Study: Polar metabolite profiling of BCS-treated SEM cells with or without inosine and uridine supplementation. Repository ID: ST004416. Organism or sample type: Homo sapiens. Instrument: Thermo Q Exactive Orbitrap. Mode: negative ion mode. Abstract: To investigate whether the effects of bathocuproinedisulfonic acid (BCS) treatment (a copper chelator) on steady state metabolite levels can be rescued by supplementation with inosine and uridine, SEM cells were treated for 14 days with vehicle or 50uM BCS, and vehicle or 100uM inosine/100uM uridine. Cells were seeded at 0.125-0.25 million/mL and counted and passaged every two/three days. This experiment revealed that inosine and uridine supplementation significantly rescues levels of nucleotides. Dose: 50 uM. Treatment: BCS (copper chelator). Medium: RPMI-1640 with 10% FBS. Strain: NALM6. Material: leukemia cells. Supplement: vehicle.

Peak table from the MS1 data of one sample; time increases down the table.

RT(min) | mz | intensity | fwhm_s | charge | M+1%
11.87 | 107.996 | 1.4e5 | 11 | - | -
11.87 | 173.014 | 1.4e5 | 18 | - | -
11.87 | 515.088 | 1.1e5 | 9 | - | -
11.89 | 458.902 | 1.4e6 | 31 | - | -
11.89 | 138.021 | 1.1e6 | 66 | - | -
11.89 | 135.988 | 9.3e5 | 16 | - | -
11.89 | 98.490 | 3.8e5 | 12 | - | -
11.89 | 154.050 | 2.5e5 | 13 | - | -
11.89 | 153.987 | 2.1e5 | 18 | - | -
11.89 | 385.062 | 1.9e5 | 15 | - | -
11.89 | 78.959 | 1.4e5 | 15 | - | -
11.91 | 197.975 | 1.3e6 | 14 | - | -
11.91 | 319.031 | 1.3e6 | 20 | - | -
11.91 | 136.995 | 1.2e6 | 18 | - | -
11.91 | 154.005 | 9.4e5 | 18 | - | -
11.91 | 219.969 | 7.2e5 | 22 | - | -
11.91 | 197.969 | 6.2e5 | 12 | - | -
11.91 | 125.008 | 5.4e5 | 14 | - | -
11.91 | 154.009 | 2.6e5 | 16 | - | -
11.91 | 84.009 | 1.6e5 | 37 | - | -
11.91 | 112.014 | 1.4e5 | 15 | - | -
11.91 | 469.083 | 1.4e5 | 22 | - | -
11.91 | 202.036 | 1.2e5 | 28 | - | -
11.91 | 82.029 | 1.1e5 | 9 | - | -
11.93 | 138.987 | 7.0e5 | 19 | - | -
11.93 | 107.992 | 5.1e5 | 16 | - | -
11.93 | 568.982 | 1.7e5 | 16 | - | -
11.95 | 85.029 | 1.2e6 | 19 | - | -
11.95 | 288.036 | 2.8e5 | 13 | - | -
11.95 | 73.029 | 2.4e5 | 14 | - | -
11.95 | 91.022 | 1.7e5 | 25 | - | -
11.95 | 154.967 | 1.4e5 | 15 | - | -
11.95 | 155.019 | 1.4e5 | 7 | - | -
11.95 | 197.693 | 1.3e5 | 13 | - | -
11.95 | 171.989 | 1.2e5 | 13 | - | -
11.95 | 155.977 | 1.1e5 | 15 | - | -
11.95 | 75.024 | 9.3e4 | 9 | - | -
11.97 | 339.057 | 9.3e5 | 16 | - | -
11.97 | 421.043 | 5.6e5 | 13 | - | -
11.97 | 139.995 | 4.5e5 | 18 | - | -
11.97 | 418.962 | 3.2e5 | 15 | - | -
11.97 | 257.030 | 2.1e5 | 13 | - | -
11.97 | 201.987 | 2.1e5 | 21 | - | -
11.97 | 297.912 | 2.1e5 | 13 | - | -
11.97 | 394.951 | 1.8e5 | 9 | - | -
11.97 | 378.048 | 1.1e5 | 19 | - | -
11.99 | 207.015 | 9.2e5 | 5 | - | -
11.99 | 407.027 | 6.3e5 | 5 | - | -
11.99 | 167.990 | 5.9e5 | 24 | - | -
11.99 | 156.997 | 3.7e5 | 14 | - | -
11.99 | 397.964 | 2.6e5 | 170 | - | -
11.99 | 422.087 | 2.3e5 | 8 | - | -
11.99 | 96.004 | 2.0e5 | 16 | - | -
11.99 | 98.967 | 1.9e5 | 21 | - | -
11.99 | 288.949 | 1.8e5 | 8 | - | -
11.99 | 154.982 | 1.7e5 | 16 | - | -
11.99 | 197.003 | 1.4e5 | 17 | - | -
11.99 | 148.034 | 8.4e4 | 20 | - | -
12.01 | 168.985 | 9.1e5 | 38 | - | -
12.01 | 259.046 | 4.5e5 | 41 | - | -
12.01 | 267.072 | 2.9e5 | 15 | - | -
12.01 | 154.006 | 2.5e5 | 24 | - | -
12.01 | 459.905 | 2.3e5 | 26 | - | -
12.01 | 502.877 | 2.3e5 | 11 | - | -
12.01 | 126.987 | 2.1e5 | 16 | - | -
12.01 | 286.919 | 1.8e5 | 15 | - | -
12.01 | 188.982 | 1.3e5 | 24 | - | -
12.01 | 82.996 | 1.3e5 | 20 | - | -
12.03 | 461.057 | 6.8e5 | 15 | 1 | 23
12.03 | 504.877 | 2.4e5 | 7 | - | -
12.03 | 420.047 | 1.7e5 | 14 | - | -
12.03 | 284.041 | 9.9e4 | 8 | - | -
12.03 | 96.009 | 9.7e4 | 17 | - | -
12.05 | 197.957 | 3.3e5 | 24 | - | -
12.05 | 317.936 | 2.5e5 | 18 | - | -
12.05 | 153.989 | 2.2e5 | 7 | - | -
12.05 | 479.068 | 1.8e5 | 52 | - | -
12.05 | 236.998 | 1.7e5 | 9 | - | -
12.05 | 219.052 | 1.4e5 | 11 | - | -
12.05 | 320.034 | 1.2e5 | 9 | - | -
12.05 | 170.996 | 1.2e5 | 18 | - | -
12.05 | 161.037 | 1.1e5 | 34 | - | -
12.05 | 82.030 | 1.0e5 | 12 | - | -
12.07 | 76.970 | 4.4e5 | 243 | - | -
12.07 | 215.978 | 4.1e5 | 32 | - | -
12.07 | 198.011 | 3.1e5 | 6 | - | -
12.07 | 449.057 | 2.4e5 | 39 | - | -
12.07 | 148.995 | 1.5e5 | 28 | - | -
12.07 | 307.031 | 1.4e5 | 17 | - | -
12.07 | 431.047 | 1.0e5 | 31 | - | -
12.07 | 112.014 | 8.2e4 | 17 | - | -
12.09 | 198.064 | 7.5e5 | 8 | - | -
12.09 | 141.021 | 2.2e5 | 28 | - | -
12.09 | 308.981 | 1.7e5 | 11 | - | -
12.09 | 154.050 | 1.7e5 | 6 | - | -
12.09 | 360.971 | 1.6e5 | 15 | - | -
12.09 | 247.046 | 1.2e5 | 50 | - | -
12.09 | 379.007 | 1.1e5 | 31 | - | -
12.11 | 189.041 | 1.2e5 | 20 | - | -
12.11 | 98.956 | 9.3e4 | 18 | - | -
12.13 | 171.008 | 1.1e5 | 12 | - | -
12.13 | 461.903 | 1.1e5 | 13 | - | -
12.13 | 238.979 | 8.6e4 | 39 | - | -
12.13 | 139.024 | 7.2e4 | 80 | - | -
12.15 | 260.993 | 9.4e4 | 98 | - | -
12.15 | 168.014 | 8.2e4 | 29 | - | -
12.17 | 383.047 | 3.1e5 | 20 | - | -
12.17 | 396.970 | 1.6e5 | 38 | - | -
12.17 | 81.046 | 1.2e5 | 9 | - | -
12.17 | 201.041 | 1.1e5 | 19 | - | -
12.17 | 312.172 | 8.5e4 | 8 | - | -
12.17 | 85.004 | 8.4e4 | 27 | - | -
12.17 | 265.020 | 7.4e4 | 31 | - | -
12.17 | 351.057 | 5.2e4 | 42 | - | -
12.19 | 482.961 | 6.2e4 | 12 | - | -
12.19 | 113.037 | 5.3e4 | 43 | - | -
12.21 | 427.054 | 1.1e6 | 38 | 1 | 18
12.21 | 261.025 | 4.1e5 | 23 | - | -
12.21 | 385.063 | 1.7e5 | 12 | - | -
12.21 | 155.019 | 1.3e5 | 91 | - | -
12.21 | 249.025 | 9.5e4 | 8 | - | -
12.21 | 118.006 | 6.9e4 | 83 | - | -
12.21 | 171.989 | 6.3e4 | 71 | - | -
12.21 | 168.992 | 6.3e4 | 29 | - | -
12.21 | 340.203 | 5.4e4 | 15 | - | -
12.21 | 426.022 | 5.2e4 | 49 | - | -
12.21 | 130.016 | 4.5e4 | 12 | - | -
12.23 | 117.988 | 3.4e5 | 25 | - | -
12.23 | 426.057 | 3.3e5 | 33 | - | -
12.23 | 341.072 | 2.1e5 | 19 | - | -
12.23 | 197.960 | 1.2e5 | 14 | - | -
12.23 | 293.015 | 1.2e5 | 29 | - | -
12.23 | 297.083 | 9.8e4 | 8 | - | -
12.23 | 130.089 | 7.4e4 | 47 | - | -
12.23 | 161.047 | 7.0e4 | 18 | - | -
12.23 | 87.045 | 6.6e4 | 48 | - | -
12.23 | 82.961 | 6.0e4 | 9 | - | -
12.23 | 437.057 | 5.7e4 | 11 | - | -
12.23 | 88.040 | 5.1e4 | 68 | - | -
12.23 | 180.031 | 4.9e4 | 12 | - | -
12.23 | 116.009 | 3.7e4 | 12 | - | -
12.25 | 512.955 | 2.3e5 | 30 | 1 | 30
12.25 | 516.965 | 1.8e5 | 31 | 1 | 34
12.25 | 539.069 | 1.6e5 | 17 | - | -
12.25 | 339.046 | 1.5e5 | 18 | - | -
12.25 | 476.895 | 7.8e4 | 14 | - | -
12.25 | 533.078 | 7.1e4 | 21 | - | -
12.25 | 168.031 | 6.4e4 | 29 | - | -
12.25 | 433.062 | 5.7e4 | 6 | - | -
12.25 | 113.001 | 5.4e4 | 54 | - | -
12.25 | 365.975 | 4.6e4 | 36 | - | -
12.25 | 178.016 | 4.4e4 | 37 | - | -
12.25 | 236.106 | 4.3e4 | 12 | - | -
12.25 | 211.019 | 4.1e4 | 55 | - | -
12.25 | 152.982 | 3.9e4 | 31 | - | -
12.27 | 474.897 | 1.2e5 | 25 | - | -
12.27 | 236.932 | 5.2e4 | 8 | - | -
12.27 | 228.015 | 4.7e4 | 10 | - | -
12.27 | 119.036 | 4.6e4 | 9 | - | -
12.27 | 467.082 | 4.1e4 | 14 | - | -
12.29 | 116.000 | 6.3e4 | 21 | - | -
12.29 | 92.027 | 6.2e4 | 83 | - | -
12.29 | 429.058 | 5.7e4 | 21 | - | -
12.29 | 138.966 | 4.5e4 | 19 | - | -
12.31 | 172.026 | 5.2e5 | 31 | - | -
12.31 | 277.056 | 1.6e5 | 45 | - | -
12.31 | 158.995 | 1.5e5 | 12 | - | -
12.31 | 181.015 | 7.8e4 | 80 | - | -
12.31 | 149.036 | 3.5e4 | 11 | - | -
12.33 | 87.009 | 6.5e5 | 11 | - | -
12.33 | 217.019 | 1.3e5 | 25 | - | -
12.33 | 153.021 | 8.0e4 | 21 | - | -
12.35 | 213.079 | 4.6e4 | 41 | - | -
12.37 | 323.062 | 9.4e4 | 19 | - | -
12.37 | 116.980 | 5.9e4 | 16 | - | -
12.37 | 235.984 | 5.8e4 | 15 | - | -
12.37 | 96.985 | 4.8e4 | 6 | - | -
12.39 | 579.028 | 1.3e5 | 13 | - | -
12.39 | 134.995 | 9.6e4 | 20 | - | -
12.39 | 452.076 | 6.5e4 | 31 | - | -
12.39 | 135.021 | 5.6e4 | 13 | - | -
12.39 | 146.995 | 5.2e4 | 20 | - | -
12.39 | 584.092 | 5.0e4 | 8 | - | -
12.39 | 150.021 | 4.8e4 | 20 | - | -
12.39 | 541.085 | 3.9e4 | 19 | - | -
12.39 | 154.967 | 3.4e4 | 12 | - | -
12.39 | 403.052 | 3.4e4 | 11 | - | -
12.39 | 272.992 | 3.3e4 | 14 | - | -
12.41 | 96.960 | 1.2e6 | 79 | - | -
12.41 | 118.989 | 1.0e5 | 27 | - | -
12.41 | 391.052 | 7.7e4 | 29 | - | -
12.41 | 490.874 | 5.8e4 | 38 | - | -
12.41 | 116.961 | 5.3e4 | 39 | - | -
12.41 | 268.046 | 4.6e4 | 25 | - | -
12.43 | 128.037 | 1.3e6 | 43 | - | -
12.43 | 515.089 | 1.8e5 | 24 | - | -
12.43 | 381.031 | 9.4e4 | 20 | - | -
12.43 | 164.036 | 5.4e4 | 18 | - | -
12.43 | 505.064 | 4.3e4 | 8 | - | -
12.43 | 279.036 | 4.1e4 | 10 | - | -
12.43 | 183.001 | 3.9e4 | 19 | - | -
12.43 | 366.987 | 3.2e4 | 19 | - | -
12.45 | 80.965 | 8.6e5 | 17 | - | -
12.45 | 315.995 | 1.4e5 | 25 | - | -
12.45 | 240.053 | 6.4e4 | 19 | - | -
12.45 | 140.000 | 4.3e4 | 156 | - | -
12.47 | 321.046 | 2.7e5 | 18 | - | -
12.47 | 390.035 | 1.1e5 | 48 | - | -
12.47 | 353.036 | 1.1e5 | 15 | - | -
12.47 | 565.934 | 1.0e5 | 23 | - | -
12.47 | 387.057 | 1.0e5 | 18 | - | -
12.47 | 440.071 | 8.8e4 | 18 | - | -
12.47 | 200.009 | 7.3e4 | 59 | - | -
12.47 | 235.046 | 6.9e4 | 31 | - | -
12.47 | 219.042 | 3.6e4 | 22 | - | -
12.47 | 480.071 | 3.6e4 | 19 | - | -
12.47 | 245.039 | 2.8e4 | 7 | - | -
12.49 | 521.983 | 1.5e6 | 23 | 1 | 12
12.49 | 361.041 | 1.5e6 | 17 | - | -
12.49 | 543.951 | 1.1e6 | 23 | 1 | 23
12.49 | 451.073 | 2.4e5 | 40 | - | -
12.49 | 356.026 | 1.8e5 | 21 | - | -
12.49 | 350.045 | 1.6e5 | 20 | - | -
12.49 | 442.017 | 1.4e5 | 29 | - | -
12.49 | 78.959 | 1.1e5 | 18 | - | -
12.49 | 411.048 | 5.3e4 | 8 | - | -
12.49 | 463.986 | 4.8e4 | 24 | - | -
12.49 | 171.031 | 4.3e4 | 97 | - | -
12.49 | 379.052 | 3.9e4 | 13 | - | -
12.49 | 111.029 | 3.5e4 | 18 | - | -
12.51 | 271.473 | 4.4e5 | 20 | 2 | 24
12.51 | 504.984 | 1.3e5 | 29 | - | -
12.51 | 495.080 | 4.8e4 | 25 | - | -
12.51 | 130.016 | 3.7e4 | 8 | - | -
12.51 | 227.993 | 2.9e4 | 13 | - | -
12.53 | 391.033 | 4.1e5 | 44 | 1 | 14
12.53 | 477.069 | 9.1e4 | 14 | - | -
12.53 | 175.033 | 5.7e4 | 13 | - | -
12.53 | 407.083 | 4.5e4 | 13 | - | -
12.53 | 214.000 | 4.0e4 | 8 | - | -
12.53 | 516.092 | 3.8e4 | 10 | - | -
12.53 | 449.038 | 3.5e4 | 12 | - | -
12.55 | 349.041 | 1.1e6 | 19 | - | -
12.55 | 345.058 | 2.1e5 | 14 | - | -
12.55 | 375.105 | 6.6e4 | 12 | - | -
12.55 | 188.940 | 4.6e4 | 24 | - | -
12.55 | 208.987 | 3.3e4 | 13 | - | -
12.57 | 426.937 | 5.0e5 | 56 | 1 | 20
12.57 | 187.997 | 7.3e4 | 12 | - | -
12.57 | 272.471 | 6.4e4 | 21 | - | -
12.57 | 493.064 | 5.2e4 | 17 | - | -
12.57 | 230.986 | 2.8e4 | 12 | - | -
12.59 | 503.981 | 5.3e5 | 32 | - | -
12.59 | 163.075 | 8.9e4 | 143 | - | -
12.59 | 394.938 | 7.6e4 | 24 | - | -
12.59 | 365.994 | 4.7e4 | 28 | - | -
12.59 | 497.078 | 4.3e4 | 14 | - | -
12.61 | 289.020 | 5.3e5 | 18 | 1 | 13
12.61 | 341.015 | 6.3e4 | 19 | - | -
12.61 | 171.001 | 5.1e4 | 23 | - | -
12.61 | 171.068 | 5.1e4 | 11 | - | -
12.61 | 277.020 | 4.8e4 | 21 | - | -
12.61 | 154.966 | 4.1e4 | 10 | - | -
12.61 | 395.046 | 3.7e4 | 29 | - | -
12.61 | 157.027 | 3.5e4 | 23 | - | -
12.61 | 152.013 | 3.5e4 | 7 | - | -
12.61 | 241.218 | 3.4e4 | 30 | - | -
12.63 | 231.015 | 3.5e5 | 18 | 1 | 12
12.63 | 187.026 | 1.6e5 | 20 | - | -
12.63 | 309.046 | 7.1e4 | 36 | - | -
12.63 | 189.014 | 5.8e4 | 11 | - | -
12.63 | 316.031 | 3.8e4 | 13 | - | -
12.63 | 361.023 | 3.7e4 | 18 | - | -
12.65 | 159.031 | 3.3e5 | 17 | - | -
12.65 | 226.030 | 7.1e4 | 16 | - | -
12.65 | 175.018 | 6.8e4 | 33 | - | -
12.65 | 197.959 | 6.7e4 | 36 | - | -
12.65 | 188.996 | 6.0e4 | 10 | - | -
12.65 | 424.054 | 5.3e4 | 42 | - | -
12.65 | 244.994 | 5.1e4 | 17 | - | -
12.65 | 509.059 | 3.9e4 | 11 | - | -
12.67 | 245.030 | 3.8e5 | 17 | 1 | 12
12.67 | 169.015 | 3.1e5 | 20 | - | -
12.67 | 453.066 | 1.1e5 | 14 | - | -
12.67 | 258.025 | 6.7e4 | 23 | - | -
12.67 | 398.018 | 5.5e4 | 43 | - | -
12.67 | 243.015 | 4.9e4 | 49 | - | -
12.67 | 313.997 | 4.9e4 | 10 | - | -
12.67 | 226.182 | 4.6e4 | 8 | - | -
12.67 | 150.021 | 3.5e4 | 12 | - | -
12.69 | 73.029 | 1.3e5 | 26 | - | -
12.69 | 208.977 | 1.1e5 | 13 | - | -
12.69 | 97.029 | 3.9e4 | 11 | - | -
12.69 | 130.016 | 3.9e4 | 104 | - | -
12.69 | 201.005 | 3.5e4 | 10 | - | -
12.71 | 87.009 | 4.5e5 | 7 | - | -
12.71 | 303.036 | 3.8e5 | 22 | 1 | 13
12.71 | 157.015 | 2.8e5 | 28 | - | -
12.71 | 219.015 | 2.2e5 | 20 | - | -
12.71 | 139.005 | 1.3e5 | 25 | - | -
12.71 | 255.015 | 6.1e4 | 25 | - | -
12.71 | 346.042 | 5.5e4 | 24 | - | -
12.71 | 397.043 | 5.0e4 | 39 | - | -
12.71 | 289.057 | 4.2e4 | 14 | - | -
12.71 | 398.957 | 3.9e4 | 13 | - | -
12.73 | 167.000 | 1.1e5 | 23 | - | -
12.73 | 205.000 | 1.1e5 | 36 | - | -
12.73 | 210.987 | 7.8e4 | 17 | - | -
12.73 | 241.036 | 7.1e4 | 24 | - | -
12.73 | 276.987 | 6.7e4 | 132 | - | -
12.73 | 466.975 | 5.6e4 | 17 | - | -
12.73 | 124.005 | 4.1e4 | 39 | - | -
12.73 | 265.056 | 4.1e4 | 14 | - | -
12.73 | 186.042 | 3.9e4 | 17 | - | -
12.75 | 124.989 | 4.3e5 | 16 | - | -
12.75 | 379.033 | 3.4e5 | 16 | 1 | 16
12.75 | 185.010 | 1.5e5 | 22 | - | -
12.75 | 378.037 | 1.0e5 | 14 | - | -
12.75 | 335.026 | 8.5e4 | 33 | - | -
12.75 | 199.026 | 5.3e4 | 45 | - | -
12.75 | 523.074 | 4.3e4 | 10 | - | -
12.75 | 198.017 | 4.0e4 | 26 | - | -
12.75 | 151.053 | 3.7e4 | 36 | - | -
12.75 | 210.034 | 3.7e4 | 38 | - | -
12.75 | 261.966 | 2.7e4 | 14 | - | -
12.77 | 285.025 | 2.0e5 | 19 | - | -
12.77 | 231.051 | 1.1e5 | 22 | - | -
12.77 | 301.020 | 1.1e5 | 30 | - | -
12.77 | 567.066 | 4.7e4 | 30 | - | -
12.77 | 165.032 | 3.5e4 | 18 | - | -
12.77 | 86.758 | 3.1e4 | 10 | - | -
12.79 | 116.984 | 1.1e6 | 6 | - | -
12.79 | 87.009 | 4.4e5 | 5 | - | -
12.79 | 347.004 | 1.1e5 | 18 | - | -
12.79 | 140.984 | 1.0e5 | 13 | - | -
12.79 | 347.008 | 8.0e4 | 16 | - | -
12.79 | 202.984 | 4.6e4 | 24 | - | -
12.79 | 317.052 | 4.5e4 | 23 | - | -
12.79 | 592.088 | 3.3e4 | 12 | - | -
12.81 | 229.959 | 1.1e6 | 44 | 1 | 8
12.81 | 143.000 | 9.7e5 | 26 | 1 | 6
12.81 | 369.008 | 9.3e4 | 20 | - | -
12.81 | 138.970 | 8.8e4 | 35 | - | -
12.81 | 78.959 | 8.5e4 | 35 | - | -
12.81 | 171.001 | 4.5e4 | 46 | - | -
12.81 | 286.971 | 3.9e4 | 13 | - | -
12.83 | 143.977 | 6.8e5 | 17 | - | -
12.83 | 407.028 | 1.1e5 | 24 | - | -
12.83 | 332.063 | 6.8e4 | 18 | - | -
12.83 | 175.033 | 5.7e4 | 109 | - | -
12.83 | 235.010 | 5.1e4 | 14 | - | -
12.83 | 593.977 | 4.9e4 | 43 | - | -
12.85 | 185.970 | 1.2e5 | 56 | - | -
12.85 | 146.026 | 4.2e4 | 147 | - | -
12.85 | 311.880 | 4.1e4 | 65 | - | -
12.85 | 401.057 | 4.0e4 | 7 | - | -
12.87 | 113.980 | 1.1e5 | 16 | - | -
12.87 | 143.036 | 4.3e4 | 107 | - | -
12.87 | 415.052 | 3.9e4 | 22 | - | -
12.87 | 349.053 | 3.2e4 | 11 | - | -
12.87 | 323.062 | 2.7e4 | 10 | - | -
12.89 | 187.967 | 1.5e6 | 17 | 1 | 6
12.89 | 327.857 | 5.4e4 | 18 | - | -
12.89 | 329.855 | 4.7e4 | 20 | - | -
12.89 | 213.005 | 4.4e4 | 11 | - | -
12.89 | 403.052 | 3.6e4 | 12 | - | -
12.89 | 183.001 | 2.9e4 | 7 | - | -
12.91 | 307.031 | 3.2e5 | 17 | 1 | 14
12.91 | 591.085 | 8.2e4 | 25 | - | -
12.91 | 493.064 | 3.5e4 | 14 | - | -
12.93 | 521.059 | 1.7e5 | 38 | 1 | 28
12.93 | 388.017 | 4.8e4 | 10 | - | -
12.93 | 173.047 | 3.9e4 | 6 | - | -
12.93 | 152.997 | 3.7e4 | 26 | - | -
12.95 | 373.022 | 8.6e4 | 28 | - | -
12.95 | 291.982 | 6.1e4 | 16 | - | -
12.95 | 246.953 | 5.2e4 | 17 | - | -
12.97 | 145.016 | 1.3e6 | 54 | - | -
12.97 | 365.036 | 1.6e5 | 37 | - | -
12.97 | 72.993 | 1.4e5 | 26 | - | -
12.97 | 388.945 | 8.3e4 | 146 | - | -
12.97 | 369.959 | 5.5e4 | 16 | - | -
12.97 | 125.997 | 3.7e4 | 11 | - | -
12.99 | 115.005 | 7.7e5 | 41 | - | -
12.99 | 370.955 | 2.1e5 | 18 | 1 | 15
12.99 | 389.017 | 7.5e4 | 13 | - | -
12.99 | 142.016 | 6.6e4 | 78 | - | -
12.99 | 320.035 | 6.0e4 | 26 | - | -
12.99 | 584.977 | 5.9e4 | 30 | - | -
12.99 | 186.990 | 4.4e4 | 20 | - | -
12.99 | 365.975 | 3.9e4 | 12 | - | -
12.99 | 235.171 | 3.8e4 | 31 | - | -
12.99 | 226.182 | 3.5e4 | 19 | - | -
12.99 | 180.977 | 3.5e4 | 8 | - | -
12.99 | 160.026 | 3.3e4 | 17 | - | -
12.99 | 363.021 | 2.5e4 | 7 | - | -
13.01 | 292.978 | 1.9e5 | 19 | - | -
13.01 | 339.046 | 1.4e5 | 23 | - | -
13.01 | 294.994 | 1.3e5 | 130 | - | -
13.01 | 210.993 | 7.9e4 | 17 | - | -
